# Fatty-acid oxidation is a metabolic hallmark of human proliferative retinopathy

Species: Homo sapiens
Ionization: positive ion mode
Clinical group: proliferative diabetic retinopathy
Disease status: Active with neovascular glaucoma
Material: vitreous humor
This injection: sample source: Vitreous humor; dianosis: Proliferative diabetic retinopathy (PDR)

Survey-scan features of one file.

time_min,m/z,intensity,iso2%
2.79,177.039,4.8e6,-
2.79,129.055,4.3e6,-
2.79,147.065,3.2e6,-
2.80,158.027,2.5e6,-
2.81,368.082,1.2e7,2
2.81,366.067,2.2e6,4
2.83,282.082,4.8e6,2
2.93,113.034,3.1e6,-
2.95,151.006,4.5e6,-
2.99,113.034,9.6e6,-
2.99,223.027,1.9e6,-
3.02,135.080,6.8e6,-
3.02,113.034,1.6e7,-
3.04,135.080,6.6e6,-
3.04,223.027,1.9e6,-
3.06,151.006,4.8e6,-
3.07,135.080,6.7e6,-
3.07,158.027,2.5e6,-
3.08,113.034,1.7e7,-
3.10,113.035,1.8e7,-
3.12,220.118,2.0e7,1
3.15,368.082,5.1e6,2
3.17,113.034,2.0e7,-
3.18,368.082,3.5e6,-
3.22,113.034,2.1e7,1
3.27,113.035,1.9e7,-
3.38,181.072,1.1e7,-
3.41,368.082,6.3e6,-
3.41,366.067,2.7e6,-
3.50,115.050,2.9e6,-
3.54,115.050,3.6e6,-
3.63,115.050,4.1e6,-
3.66,115.050,4.1e6,-
3.69,115.050,4.2e6,-
3.70,115.050,4.2e6,-
3.70,247.092,2.2e6,-
3.73,115.050,4.0e6,-
3.88,366.067,2.4e6,-
3.88,368.082,1.8e6,-
3.90,151.096,2.8e6,-
3.99,151.096,4.2e6,-
4.01,211.189,2.3e6,-
4.04,211.189,2.5e6,-
4.09,155.045,3.5e6,-
4.18,140.107,2.5e6,-
4.18,169.036,6.3e6,-
4.20,169.036,1.6e7,-
4.21,245.077,1.8e7,-
4.22,209.056,1.3e7,-
4.22,155.045,4.4e6,-
4.22,179.045,3.3e6,-
4.23,140.107,2.8e6,-
4.23,415.212,2.0e6,-
4.25,158.027,4.1e6,-
4.27,368.082,3.7e6,-
4.27,366.067,2.0e6,-
4.33,154.061,2.5e6,-
4.34,169.036,3.3e7,-
4.34,140.107,3.2e6,-
4.35,153.066,5.7e6,-
4.36,158.027,5.1e6,-
4.39,153.066,1.3e7,1
4.39,130.159,3.4e6,-
4.41,158.027,5.6e6,-
4.41,140.107,3.4e6,-
4.41,134.045,2.5e6,-
4.42,214.090,2.7e7,-
4.43,100.076,2.2e6,-
4.44,134.045,6.7e6,-
4.45,130.159,5.6e6,-
4.45,130.050,3.2e6,-
4.45,162.076,2.1e6,-
4.46,134.045,8.8e6,1
4.46,158.045,5.9e6,1
4.48,134.045,1.0e7,1
4.48,176.055,7.4e6,1
4.48,130.050,4.0e6,-
4.49,140.107,3.2e6,-
4.49,88.039,2.1e6,-
4.51,130.159,8.8e6,-
4.51,130.050,3.8e6,-
4.54,158.027,5.1e6,-
4.56,130.159,1.2e7,-
4.57,139.050,3.5e6,-
4.59,130.159,1.5e7,-
4.59,158.027,5.4e6,-
4.61,140.107,4.1e6,-
4.62,162.076,6.1e6,-
4.62,127.039,1.9e6,-
4.63,85.028,3.4e6,-
4.64,130.159,1.9e7,-
4.66,126.022,2.1e7,5
4.66,168.032,7.3e6,3
4.66,158.027,5.8e6,-
4.66,198.043,5.2e6,3
4.66,74.096,2.7e6,-
4.68,265.118,9.2e6,1
4.69,158.027,7.5e6,-
4.70,118.065,2.1e6,-
4.73,141.000,2.3e6,-
